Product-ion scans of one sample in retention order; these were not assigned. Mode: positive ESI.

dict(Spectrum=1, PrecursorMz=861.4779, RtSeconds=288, ms2=[(163.0394, 677), (181.0504, 1833), (191.1807, 437), (353.2123, 2499), (354.2151, 628), (371.2240, 1237), (413.2336, 10000), (414.2371, 2900), (415.2400, 457)])

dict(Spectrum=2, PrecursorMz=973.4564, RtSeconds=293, ms2=[(97.0679, 744), (109.1033, 703), (123.0400, 1125), (133.1046, 803), (137.0586, 938), (163.0744, 697), (179.0396, 744), (187.1486, 2571), (188.1533, 1676), (253.1029, 1107), (367.1904, 10000), (368.1921, 2688), (385.2012, 6187), (386.2007, 2085), (427.2119, 1002), (441.2105, 803), (487.2298, 2080), (488.2434, 1078), (502.2262, 1300), (540.0341, 961), (971.4262, 920), (971.4756, 715)])

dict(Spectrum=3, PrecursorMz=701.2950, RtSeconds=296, ms2=[(163.0399, 1503), (191.1799, 2340), (287.0914, 948), (299.0555, 1339), (331.0826, 415), (353.2100, 1285), (371.2231, 10000), (372.2263, 2139)])

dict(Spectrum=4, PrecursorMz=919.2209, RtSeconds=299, ms2=[(195.1011, 731), (209.0808, 756), (237.1101, 684), (292.0961, 3123), (293.0948, 859), (385.2030, 756), (413.2245, 1023), (529.2114, 7354), (530.2129, 2402), (662.2849, 1187), (726.2509, 6079), (727.2565, 3254), (728.2460, 2030), (729.2531, 775), (742.2467, 5151), (743.2468, 2274), (744.2466, 3118), (745.2506, 952), (790.2100, 2642), (791.2233, 883), (792.2051, 891), (919.2199, 10000)])

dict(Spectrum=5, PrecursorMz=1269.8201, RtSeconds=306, ms2=[(297.2231, 402), (351.3061, 735), (391.3358, 1177), (393.3519, 1378), (394.3544, 523), (397.3105, 671), (409.3477, 10000), (410.3518, 2976), (411.3622, 1315), (425.3413, 678), (427.3570, 886), (437.3416, 1285), (438.3464, 489), (455.3540, 3093), (456.3586, 995), (571.4008, 473)])

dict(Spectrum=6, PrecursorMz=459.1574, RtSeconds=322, ms2=[(109.1021, 630), (123.0798, 695), (123.1184, 519), (150.0549, 539), (247.0180, 537), (287.0107, 843), (329.0562, 641), (329.0948, 983), (331.1060, 543), (344.0838, 630), (345.1258, 862), (371.1411, 2102), (372.1416, 548), (373.1218, 10000), (374.1244, 3000), (375.1191, 2734), (376.1228, 524), (389.1525, 1072), (397.1212, 2896), (398.1255, 749), (399.1220, 1049), (459.1577, 1128)])

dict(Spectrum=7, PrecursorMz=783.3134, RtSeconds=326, ms2=[(123.0410, 2563), (137.0580, 1060), (181.0825, 1927), (184.0736, 3872), (195.1013, 1140), (209.0820, 1122), (211.0943, 992), (237.1099, 1451), (251.0923, 936), (253.1067, 1621), (360.1339, 10000), (361.1360, 3696), (381.1679, 1984), (401.1801, 1196), (403.1512, 6079), (404.1557, 1055), (407.2030, 1162), (413.2291, 1224), (479.2374, 1066), (613.2821, 1458), (655.2833, 1060), (781.4216, 1938)])

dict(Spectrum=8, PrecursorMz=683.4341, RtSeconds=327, ms2=[(123.0431, 1312), (137.0566, 1498), (177.0899, 829), (181.0840, 1074), (195.1023, 962), (197.0780, 1886), (209.0785, 1206), (223.0982, 1137), (225.1103, 834), (235.0902, 1068), (237.1084, 914), (251.1229, 903), (253.1059, 1429), (255.1193, 919), (311.1426, 1450), (325.1612, 967), (341.1563, 1466), (365.1975, 882), (367.1742, 1366), (383.1772, 856), (385.1869, 951), (683.4363, 10000)])

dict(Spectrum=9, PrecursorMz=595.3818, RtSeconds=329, ms2=[(123.0422, 1315), (177.0902, 916), (179.0686, 1309), (195.1030, 719), (211.0933, 742), (221.0804, 859), (223.0966, 1078), (237.1107, 938), (251.0858, 787), (277.1422, 1781), (291.1579, 731), (293.1353, 837), (295.1554, 703), (303.1152, 1146), (313.1638, 759), (335.1841, 848), (413.1135, 922), (522.0174, 887), (540.0344, 815), (592.3411, 1578), (593.3442, 1714), (595.3815, 10000)])

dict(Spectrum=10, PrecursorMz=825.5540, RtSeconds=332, ms2=[(97.0653, 221), (121.0633, 206), (123.0418, 294), (179.0669, 185), (181.0867, 182), (197.0801, 197), (211.0965, 180), (223.0935, 190), (237.1094, 246), (239.1246, 191), (253.1080, 172), (267.1230, 175), (281.0995, 172), (309.1317, 159), (353.1549, 234), (367.1698, 188), (371.2026, 160), (411.1898, 166), (523.2928, 300), (737.4968, 165), (823.4427, 243), (825.5526, 10000)])

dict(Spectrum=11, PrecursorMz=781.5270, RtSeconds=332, ms2=[(123.0424, 295), (137.0578, 160), (137.0963, 209), (181.0828, 172), (184.0749, 628), (209.0783, 189), (237.1086, 227), (255.1231, 323), (267.1213, 206), (277.1439, 217), (279.1212, 175), (295.1554, 278), (355.2830, 186), (371.2238, 286), (381.1898, 169), (385.1826, 163), (393.2076, 161), (487.2474, 174), (693.4771, 174), (778.4247, 304), (779.4280, 258), (781.5288, 10000)])

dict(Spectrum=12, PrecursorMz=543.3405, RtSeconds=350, ms2=[(407.2418, 10000), (408.2450, 2064), (543.3411, 3694)])

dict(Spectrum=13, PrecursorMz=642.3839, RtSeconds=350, ms2=[(123.0416, 2108), (137.0576, 3044), (181.0847, 2036), (209.0791, 3284), (231.1025, 2725), (237.1111, 2239), (255.1249, 2095), (274.1083, 6211), (275.1109, 2043), (292.1182, 2942), (302.1055, 2152), (320.1140, 6450), (331.1588, 2340), (336.1080, 2754), (346.0918, 2145), (355.2807, 2087), (364.1031, 8237), (374.1592, 3384), (376.1777, 2485), (382.1151, 10000), (404.2482, 2529), (614.4304, 3557)])

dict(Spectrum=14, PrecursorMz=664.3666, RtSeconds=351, ms2=[(123.0424, 706), (123.0818, 378), (123.1180, 392), (137.0559, 499), (181.0899, 383), (193.0837, 469), (197.0806, 837), (209.0786, 380), (210.1503, 360), (211.0925, 356), (223.0989, 375), (235.1306, 422), (237.1113, 551), (239.0901, 459), (255.1229, 489), (329.1619, 464), (341.1577, 474), (369.1946, 395), (546.3041, 785), (661.4651, 417), (662.3876, 513), (664.3660, 10000)])

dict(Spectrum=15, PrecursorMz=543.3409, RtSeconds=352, ms2=[(123.0435, 453), (279.1565, 381), (321.1817, 2095), (322.1838, 3235), (323.1884, 363), (368.2654, 414), (395.2572, 696), (396.2570, 1470), (407.2412, 8462), (408.2449, 2062), (409.2472, 437), (476.3042, 377), (487.2814, 707), (543.3412, 10000)])

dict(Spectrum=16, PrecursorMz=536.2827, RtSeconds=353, ms2=[(219.1146, 421), (265.1194, 733), (265.1906, 619), (293.1873, 1119), (307.1518, 782), (317.1499, 651), (321.1823, 10000), (322.1844, 1224), (339.1932, 618), (367.2613, 645), (395.2554, 3870), (396.2581, 590), (469.3310, 807)])

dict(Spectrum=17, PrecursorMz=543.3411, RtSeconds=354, ms2=[(123.0413, 554), (137.0585, 530), (181.0842, 462), (407.2405, 10000), (408.2467, 2346), (543.3416, 3096)])

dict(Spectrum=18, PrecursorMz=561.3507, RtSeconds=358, ms2=[(97.0650, 646), (109.1035, 583), (121.1041, 597), (123.0418, 1145), (123.0822, 686), (137.0578, 753), (138.0638, 713), (179.0720, 753), (181.0851, 1274), (195.0993, 1029), (197.0806, 1056), (209.0782, 967), (235.1294, 610), (251.1128, 544), (253.1416, 601), (255.1223, 1305), (295.1524, 592), (297.1241, 570), (309.1217, 588), (389.2401, 1127), (559.3967, 1354), (561.3502, 10000)])

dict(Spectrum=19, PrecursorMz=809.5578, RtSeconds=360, ms2=[(123.0426, 1658), (181.0851, 674), (191.0716, 496), (197.0739, 646), (209.0785, 623), (211.0945, 678), (221.1169, 856), (223.0969, 611), (253.1058, 646), (279.1173, 559), (339.1407, 611), (341.1566, 2030), (343.1736, 698), (369.1894, 563), (461.3557, 527), (479.2720, 519), (488.2967, 5205), (489.3014, 1963), (490.3127, 7012), (491.3200, 2213), (806.4677, 496), (809.5571, 10000)])

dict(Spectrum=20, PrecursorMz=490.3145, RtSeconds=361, ms2=[(123.0447, 103), (123.0810, 102), (135.1231, 102), (137.0574, 312), (137.1000, 146), (181.0839, 173), (183.0652, 117), (209.0795, 430), (241.0850, 266), (261.1082, 143), (289.1072, 139), (293.1720, 102), (431.3514, 153), (432.2362, 267), (433.2405, 152), (434.2548, 715), (435.2552, 217), (471.3443, 104), (487.3648, 721), (488.2990, 2209), (488.3619, 494), (490.3136, 10000)])

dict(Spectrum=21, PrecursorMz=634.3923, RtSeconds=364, ms2=[(105.0343, 176), (123.0414, 380), (123.0798, 110), (137.0933, 154), (181.0830, 201), (183.0670, 108), (195.0979, 164), (197.0800, 171), (209.0785, 140), (211.0951, 137), (249.1097, 126), (255.1212, 202), (293.1370, 108), (329.1600, 226), (337.1604, 110), (385.1721, 145), (504.2522, 130), (532.3260, 250), (578.3275, 970), (579.3296, 314), (631.4462, 136), (634.3926, 10000)])

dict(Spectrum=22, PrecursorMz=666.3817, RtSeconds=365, ms2=[(123.0416, 422), (138.0659, 525), (151.0737, 1055), (152.0812, 666), (166.0971, 423), (266.1502, 1037), (280.1657, 1046), (295.1516, 2299), (296.1563, 439), (309.1678, 1637), (407.2405, 10000), (408.2438, 2025), (409.2487, 443), (423.2348, 903), (567.3143, 470)])

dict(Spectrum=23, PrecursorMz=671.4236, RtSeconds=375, ms2=[(123.0419, 187), (137.0585, 163), (151.0717, 142), (197.0788, 140), (360.2158, 2876), (361.2184, 605), (375.1915, 237), (376.1944, 202), (407.2412, 3135), (408.2451, 682), (409.2481, 127), (449.2664, 151), (450.2695, 261), (535.3242, 198), (615.3641, 452), (669.4114, 234), (671.4249, 10000)])

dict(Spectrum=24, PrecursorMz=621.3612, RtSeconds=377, ms2=[(123.0423, 57), (519.2922, 370), (520.2963, 128), (521.3099, 593), (522.3096, 164), (540.0047, 92), (558.0216, 68), (565.2997, 326), (566.2958, 65), (618.3623, 132), (619.3708, 88), (619.4397, 100), (621.3615, 10000)])

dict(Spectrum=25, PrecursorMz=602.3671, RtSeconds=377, ms2=[(219.1029, 714), (229.0858, 684), (231.1001, 659), (232.1344, 947), (247.0968, 1837), (257.0812, 2147), (275.0922, 2040), (285.0767, 1004), (292.1545, 655), (293.1041, 873), (303.0872, 842), (303.1607, 1096), (322.1295, 851), (331.1551, 6362), (332.1581, 2329), (349.1648, 1203), (359.1516, 678), (474.2477, 620), (546.3043, 806), (548.3188, 6436), (549.3227, 1606), (602.3675, 10000)])

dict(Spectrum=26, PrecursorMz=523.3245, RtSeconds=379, ms2=[(465.2469, 1124), (521.3096, 10000), (523.3250, 3616)])

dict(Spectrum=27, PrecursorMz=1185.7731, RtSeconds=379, ms2=[(602.3678, 3093), (603.3713, 1598), (604.3823, 10000), (605.3860, 3384), (606.3907, 693), (689.4368, 498)])

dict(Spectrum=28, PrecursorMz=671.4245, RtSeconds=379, ms2=[(123.0418, 1086), (137.0585, 711), (209.0795, 676), (237.1086, 656), (255.1227, 643), (271.0612, 3130), (272.0624, 657), (329.1578, 676), (347.1957, 679), (348.2013, 545), (360.2173, 4131), (361.2198, 959), (375.1924, 1287), (376.1958, 2023), (407.2415, 7266), (408.2444, 1486), (443.2094, 686), (449.2654, 1702), (450.2683, 2766), (451.2718, 648), (541.2949, 584), (671.4254, 10000)])

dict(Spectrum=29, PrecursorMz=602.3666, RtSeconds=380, ms2=[(251.1082, 58), (279.1021, 53), (353.1757, 62), (428.2408, 136), (472.2305, 153), (474.2480, 55), (490.2427, 144), (502.3119, 143), (528.2948, 159), (546.3041, 1178), (547.3069, 367), (548.3185, 366), (549.3206, 87), (602.3667, 10000)])

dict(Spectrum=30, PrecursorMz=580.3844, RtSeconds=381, ms2=[(123.0411, 1030), (169.0490, 652), (179.0348, 1208), (202.1232, 699), (228.1030, 774), (230.1181, 10000), (231.1219, 1930), (232.1340, 2000), (246.1124, 1085), (248.1284, 926), (256.1006, 823), (260.0926, 648), (274.1079, 2233), (276.1242, 4817), (277.1263, 683), (292.1182, 604), (302.1039, 1875), (304.1197, 844), (320.1133, 942), (322.1307, 1470), (332.1862, 685), (376.1781, 812)])

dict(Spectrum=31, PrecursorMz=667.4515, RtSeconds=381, ms2=[(123.0424, 598), (181.0848, 583), (197.0785, 817), (209.0805, 680), (245.1300, 984), (251.1246, 716), (255.1224, 687), (273.1245, 1750), (291.1296, 652), (307.1575, 596), (347.1973, 3115), (360.2148, 718), (375.1933, 5024), (376.1953, 1420), (393.2040, 532), (407.2391, 1559), (421.2706, 1588), (449.2655, 10000), (450.2703, 2109), (451.2681, 589), (495.3423, 587), (523.3419, 1669)])

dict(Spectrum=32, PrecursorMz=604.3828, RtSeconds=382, ms2=[(123.0406, 486), (181.0855, 229), (195.1004, 288), (197.0813, 290), (209.0804, 339), (237.0959, 415), (239.0926, 225), (251.1090, 618), (255.1188, 292), (279.1032, 658), (307.0964, 339), (311.1575, 260), (329.1597, 386), (353.1748, 695), (521.3926, 228), (543.3770, 226), (546.3066, 521), (548.3183, 927), (549.3222, 278), (601.4503, 241), (602.3682, 4180), (604.3826, 10000)])

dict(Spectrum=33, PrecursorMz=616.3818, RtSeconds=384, ms2=[(246.1489, 54), (290.1388, 72), (345.1659, 52), (486.2451, 111), (488.2631, 52), (504.2581, 93), (560.3198, 853), (561.3228, 389), (562.3347, 386), (563.3370, 89), (616.3820, 10000)])

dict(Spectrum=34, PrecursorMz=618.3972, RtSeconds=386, ms2=[(295.0955, 298), (369.1714, 263), (560.3193, 648), (562.3358, 759), (563.3363, 278), (616.3817, 5195), (618.3969, 10000)])

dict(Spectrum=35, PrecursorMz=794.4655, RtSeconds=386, ms2=[(123.0420, 675), (138.0653, 651), (152.0805, 513), (181.0848, 482), (237.1123, 472), (266.1507, 2395), (267.1554, 522), (279.1570, 2194), (280.1633, 1188), (293.1376, 464), (295.1505, 1357), (309.1684, 829), (407.2412, 10000), (408.2452, 2123), (409.2460, 493), (423.2359, 4121), (424.2374, 973), (535.3248, 1555), (536.3252, 873), (551.3222, 1132), (565.3357, 519), (695.3950, 1030)])

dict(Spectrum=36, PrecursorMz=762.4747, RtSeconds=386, ms2=[(123.0415, 2078), (137.0577, 1077), (181.0841, 788), (184.0742, 6499), (195.0996, 878), (197.0793, 1306), (209.0784, 1127), (237.1112, 792), (251.1258, 934), (255.1182, 1065), (267.1194, 853), (295.1565, 927), (311.1516, 1298), (329.1596, 1298), (385.1870, 1000), (387.1989, 869), (399.1952, 804), (411.2225, 747), (459.2178, 906), (535.3278, 2229), (706.4168, 927), (762.4758, 10000)])

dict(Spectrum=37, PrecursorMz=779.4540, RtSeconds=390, ms2=[(123.0416, 2036), (137.0571, 1038), (181.0821, 1447), (184.0756, 2280), (195.1015, 1271), (197.0785, 1888), (209.0786, 930), (223.0901, 1260), (251.1259, 1095), (253.1047, 1305), (255.1213, 2678), (279.1527, 1214), (285.1329, 930), (309.1301, 936), (341.1544, 964), (381.1880, 1157), (387.1963, 1095), (399.1980, 942), (776.4553, 1248), (777.4199, 1027), (777.4859, 1242), (779.4577, 10000)])

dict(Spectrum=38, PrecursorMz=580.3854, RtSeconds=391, ms2=[(200.1084, 358), (202.1238, 477), (228.1025, 530), (246.1145, 483), (274.1088, 399), (276.1964, 375), (302.1766, 2295), (303.1780, 410), (304.1912, 403), (330.1712, 1290), (348.1819, 1431), (362.2336, 1395), (376.2488, 720), (404.2446, 2729), (405.2487, 731), (422.2548, 473), (478.3180, 2271), (479.3199, 592), (506.3115, 413), (524.3230, 839), (525.3253, 321), (580.3854, 10000)])

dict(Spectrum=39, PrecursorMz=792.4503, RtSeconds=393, ms2=[(123.0420, 803), (151.0731, 1547), (181.0835, 725), (209.0774, 598), (266.1505, 2878), (279.1563, 823), (280.1274, 554), (293.1358, 3174), (294.1382, 537), (307.1513, 5625), (308.1554, 681), (309.1655, 1188), (407.2421, 10000), (408.2453, 2040), (421.2207, 9824), (422.2258, 1661), (437.2514, 634), (521.3085, 840), (549.3035, 1273), (550.3096, 610), (693.3795, 1097), (694.3789, 607)])

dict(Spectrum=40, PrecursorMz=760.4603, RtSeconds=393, ms2=[(121.0622, 408), (123.0415, 931), (137.0591, 550), (179.0681, 418), (181.0817, 742), (184.0741, 2068), (195.1010, 625), (197.0799, 447), (209.0805, 467), (237.1111, 596), (255.1221, 756), (267.1208, 448), (269.1385, 414), (295.1543, 420), (309.1311, 355), (329.1609, 389), (341.1598, 498), (397.1794, 394), (441.2050, 387), (658.3891, 527), (704.3954, 850), (760.4608, 10000)])

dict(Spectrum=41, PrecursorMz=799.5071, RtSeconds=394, ms2=[(123.0421, 142), (137.0574, 103), (184.0746, 257), (209.0798, 132), (223.0957, 98), (266.1469, 92), (279.1580, 701), (360.2190, 94), (369.1847, 101), (407.2425, 333), (423.2365, 97), (503.2774, 144), (504.2816, 127), (577.3467, 86), (578.3569, 120), (652.4211, 87), (663.4092, 939), (664.4113, 324), (743.4512, 333), (744.4521, 152), (797.4946, 244), (799.5075, 10000)])

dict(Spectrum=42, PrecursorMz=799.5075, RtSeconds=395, ms2=[(123.0419, 112), (151.0736, 113), (184.0745, 235), (266.1512, 152), (279.1573, 1418), (280.1613, 249), (360.2156, 229), (407.2406, 612), (429.2021, 145), (430.2050, 129), (488.2994, 375), (503.2740, 120), (504.2778, 209), (577.3497, 116), (578.3490, 193), (663.4084, 1581), (664.4116, 650), (665.4108, 146), (743.4456, 403), (744.4523, 129), (797.4923, 321), (799.5076, 10000)])

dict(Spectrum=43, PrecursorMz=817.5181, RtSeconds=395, ms2=[(123.0426, 137), (137.0588, 150), (179.0662, 79), (181.0839, 78), (193.0852, 119), (195.0997, 148), (197.0791, 124), (237.1091, 106), (253.1031, 84), (255.1217, 142), (269.1331, 74), (329.1587, 98), (353.1563, 75), (441.2076, 79), (443.2263, 86), (645.4147, 119), (757.4863, 100), (761.4581, 238), (762.4556, 109), (814.4864, 93), (815.4794, 244), (817.5172, 10000)])

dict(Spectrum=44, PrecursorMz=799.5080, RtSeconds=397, ms2=[(151.0736, 401), (219.1243, 310), (279.1575, 347), (360.2152, 204), (407.2414, 4565), (408.2451, 1022), (488.2988, 3809), (489.3026, 1029), (490.3054, 197), (663.4084, 1133), (664.4124, 510), (799.5081, 10000)])

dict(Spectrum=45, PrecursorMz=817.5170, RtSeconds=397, ms2=[(123.0446, 100), (137.0586, 74), (193.0860, 66), (195.1006, 63), (197.0790, 98), (209.0785, 62), (223.0949, 62), (251.1286, 71), (255.1214, 66), (369.1914, 63), (390.1916, 65), (645.4092, 184), (732.4687, 150), (733.4628, 75), (756.4720, 123), (757.4881, 89), (758.5002, 65), (761.4586, 249), (762.4586, 106), (814.5184, 142), (815.4758, 138), (817.5176, 10000)])

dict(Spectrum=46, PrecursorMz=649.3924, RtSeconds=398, ms2=[(137.0583, 480), (181.0845, 441), (204.1372, 1982), (223.0955, 838), (234.1478, 676), (241.1045, 552), (279.1603, 660), (280.1570, 726), (372.2148, 420), (374.2303, 618), (400.2128, 828), (446.2914, 501), (448.3073, 2325), (449.3147, 560), (474.2833, 685), (548.3604, 1499), (550.3702, 635), (586.4058, 602), (593.3278, 739), (646.4277, 4482), (647.4327, 2910), (649.3930, 10000)])

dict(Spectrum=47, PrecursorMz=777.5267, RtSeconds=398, ms2=[(123.0435, 3418), (197.0780, 2202), (237.1098, 2462), (255.1201, 2261), (296.1643, 3291), (323.1776, 2571), (355.1718, 3108), (369.1835, 5762), (370.1704, 2161), (371.1938, 5127), (397.1768, 7983), (398.1762, 2898), (399.1951, 2832), (415.1875, 7227), (416.1915, 2595), (425.1717, 5083), (443.1827, 10000), (445.2706, 3542), (471.2537, 3232), (529.3274, 2328), (573.3198, 3904), (775.4881, 2505)])

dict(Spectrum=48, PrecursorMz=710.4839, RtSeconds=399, ms2=[(256.1345, 2098), (284.1293, 7734), (286.1449, 4622), (302.1397, 7500), (303.1413, 1454), (304.1542, 1849), (312.1239, 2864), (314.1400, 2230), (330.1351, 10000), (331.1384, 1818), (332.1502, 2145), (348.1454, 6226), (349.1482, 1389), (358.1299, 2617), (358.2020, 2072), (374.1247, 1896), (376.1407, 9824), (377.1440, 2067), (386.1977, 4783), (394.1505, 2988), (404.2088, 2537), (450.2134, 1725)])

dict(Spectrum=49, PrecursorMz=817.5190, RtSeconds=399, ms2=[(645.4085, 135), (646.4067, 72), (732.4624, 108), (761.4584, 333), (762.4604, 122), (814.5220, 60), (817.5187, 10000)])

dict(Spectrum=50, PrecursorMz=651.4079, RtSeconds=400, ms2=[(279.1568, 381), (593.3287, 373), (595.3458, 723), (596.3508, 201), (649.3923, 3669), (651.4080, 10000)])

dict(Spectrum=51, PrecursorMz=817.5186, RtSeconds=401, ms2=[(123.0424, 92), (137.0583, 108), (181.0850, 71), (195.1000, 114), (197.0790, 73), (209.0768, 73), (237.1107, 86), (255.1218, 106), (279.1588, 74), (309.1695, 62), (385.1864, 69), (408.2475, 73), (645.4048, 83), (646.4119, 81), (651.4084, 61), (730.4447, 61), (761.4518, 249), (762.4531, 112), (813.5213, 89), (814.5233, 237), (815.5378, 115), (817.5189, 10000)])

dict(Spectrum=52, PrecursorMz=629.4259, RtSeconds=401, ms2=[(123.0419, 971), (161.0600, 2021), (175.0769, 2578), (181.0852, 961), (193.0863, 971), (203.0709, 6719), (204.0740, 1335), (209.0789, 963), (221.0807, 2939), (231.0679, 1186), (249.0772, 2090), (249.1500, 1737), (277.1449, 10000), (278.1479, 1768), (295.1548, 984), (303.1253, 1122), (305.1404, 3926), (306.1428, 1046), (323.1511, 1335), (351.2169, 1981), (379.2121, 2410), (627.3826, 1284)])

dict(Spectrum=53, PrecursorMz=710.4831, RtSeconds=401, ms2=[(123.0414, 2593), (256.1333, 4866), (260.0931, 2264), (284.1293, 8594), (285.1311, 1804), (286.1452, 2781), (302.1400, 4333), (312.1214, 1953), (328.1158, 1681), (330.1342, 8228), (331.1385, 2893), (348.1462, 3081), (358.2033, 10000), (359.2072, 3044), (374.1251, 4678), (376.1399, 6367), (386.1982, 5259), (387.1987, 2201), (430.1895, 2257), (460.2711, 5610), (506.3464, 2025), (707.4435, 2104)])

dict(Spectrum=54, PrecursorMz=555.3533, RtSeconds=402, ms2=[(123.0420, 10000), (137.0589, 4329), (165.0537, 3425), (179.0701, 2637), (181.0835, 7842), (193.0833, 3765), (195.1003, 3162), (209.0815, 2937), (223.0965, 3657), (237.1103, 6147), (251.1254, 4058), (252.1263, 3425), (253.1082, 2793), (254.1385, 4756), (255.1210, 3979), (277.1425, 3210), (295.1520, 4211), (311.1482, 2898), (336.2203, 4231), (338.2354, 2793), (446.2497, 5215), (553.2991, 3396)])

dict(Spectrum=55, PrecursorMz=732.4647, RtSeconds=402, ms2=[(123.0414, 233), (137.0587, 137), (184.0756, 108), (255.1227, 112), (279.1576, 126), (477.3168, 134), (602.3329, 122), (674.3834, 181), (676.4011, 554), (677.4053, 167), (730.4498, 2642), (732.4646, 10000)])

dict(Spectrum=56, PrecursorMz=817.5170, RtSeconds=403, ms2=[(123.0413, 701), (137.0580, 382), (181.0849, 453), (183.0624, 269), (237.1091, 294), (251.1249, 261), (253.1043, 334), (255.1210, 438), (267.1229, 302), (295.1516, 297), (365.1546, 278), (365.1927, 328), (367.1681, 380), (407.2398, 416), (408.2414, 338), (477.3183, 676), (560.3889, 497), (761.4563, 349), (813.5186, 310), (814.5209, 1057), (815.5336, 356), (817.5173, 10000)])

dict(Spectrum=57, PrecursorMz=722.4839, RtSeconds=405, ms2=[(219.0662, 2198), (268.1331, 2175), (270.1491, 3000), (296.1297, 4077), (298.1443, 9932), (299.1481, 2466), (300.1610, 3455), (314.1388, 3291), (316.1550, 5386), (318.1687, 1865), (326.1402, 2520), (342.1343, 4617), (344.1499, 10000), (345.1536, 2295), (360.1455, 2876), (362.1599, 5337), (370.2030, 2081), (388.1412, 4165), (390.1554, 7485), (398.1960, 2703), (400.2120, 4351), (464.2292, 1752)])

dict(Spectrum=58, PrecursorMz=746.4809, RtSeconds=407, ms2=[(663.4070, 612), (685.4730, 457), (688.4009, 458), (744.4651, 10000), (746.4797, 6406)])

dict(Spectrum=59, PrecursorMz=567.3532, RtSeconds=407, ms2=[(123.0422, 1057), (159.0799, 1742), (173.0606, 1228), (187.0757, 4109), (191.0703, 1697), (205.0856, 1963), (215.0707, 10000), (216.0735, 1593), (219.0651, 1316), (233.0821, 4280), (235.0975, 999), (243.0665, 2429), (261.0761, 3062), (261.1514, 2942), (275.1293, 2346), (289.1437, 8389), (290.1489, 1914), (307.1543, 1313), (317.1395, 5801), (318.1404, 999), (363.2169, 1677), (391.2093, 1107)])

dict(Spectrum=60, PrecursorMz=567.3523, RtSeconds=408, ms2=[(123.0412, 3643), (181.0844, 2223), (187.0765, 5171), (202.1241, 2223), (205.0864, 3628), (209.0794, 2051), (215.0707, 9976), (220.1327, 2380), (233.0789, 5376), (237.1096, 2020), (243.0660, 2312), (248.1289, 6001), (261.0760, 2244), (261.1470, 3726), (266.1404, 3665), (275.1274, 3215), (289.1451, 10000), (290.1474, 2020), (295.1507, 1858), (307.1543, 2057), (317.1404, 4766), (460.2683, 3230)])

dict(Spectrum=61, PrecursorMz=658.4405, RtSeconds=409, ms2=[(209.0791, 1803), (215.0709, 4383), (243.0675, 2534), (246.1499, 3780), (261.0762, 1842), (274.1449, 3877), (279.1582, 8124), (289.1438, 8887), (290.1502, 1787), (292.1540, 5742), (307.0838, 2557), (317.1395, 7532), (335.1483, 1969), (363.2176, 3381), (391.2129, 4971), (407.2403, 2693), (486.2809, 2807), (533.2715, 2259), (546.3047, 1858), (598.4115, 4679), (599.4127, 2871), (607.3474, 10000)])

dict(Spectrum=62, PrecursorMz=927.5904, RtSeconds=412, ms2=[(151.0728, 272), (181.0839, 127), (197.0801, 98), (219.1242, 573), (253.1034, 112), (266.1494, 330), (267.1186, 117), (279.1569, 978), (280.1661, 130), (347.2087, 340), (348.2098, 151), (360.2173, 240), (407.2404, 507), (408.2415, 182), (488.2969, 208), (535.3242, 246), (616.3917, 112), (637.4282, 97), (663.4130, 262), (871.5316, 96), (925.5734, 276), (927.5905, 10000)])

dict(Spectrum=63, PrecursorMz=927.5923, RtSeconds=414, ms2=[(91.0401, 92), (151.0740, 280), (176.0677, 89), (219.1241, 586), (220.1268, 109), (266.1498, 359), (279.1581, 484), (280.1613, 110), (347.2083, 365), (360.2182, 190), (407.2421, 1353), (408.2457, 275), (488.2964, 148), (501.2242, 192), (535.3294, 114), (616.3821, 1121), (617.3862, 430), (618.3946, 105), (663.4083, 384), (664.4064, 107), (706.4338, 185), (927.5922, 10000)])

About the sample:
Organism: Acremonium psammosporum
Mass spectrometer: impact HD
Preparation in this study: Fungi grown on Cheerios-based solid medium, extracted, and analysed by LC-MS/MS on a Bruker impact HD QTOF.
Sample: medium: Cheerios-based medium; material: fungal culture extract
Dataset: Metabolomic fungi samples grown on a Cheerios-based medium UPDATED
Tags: Metabolomic, fungi, Microbes, Cheerios
MassIVE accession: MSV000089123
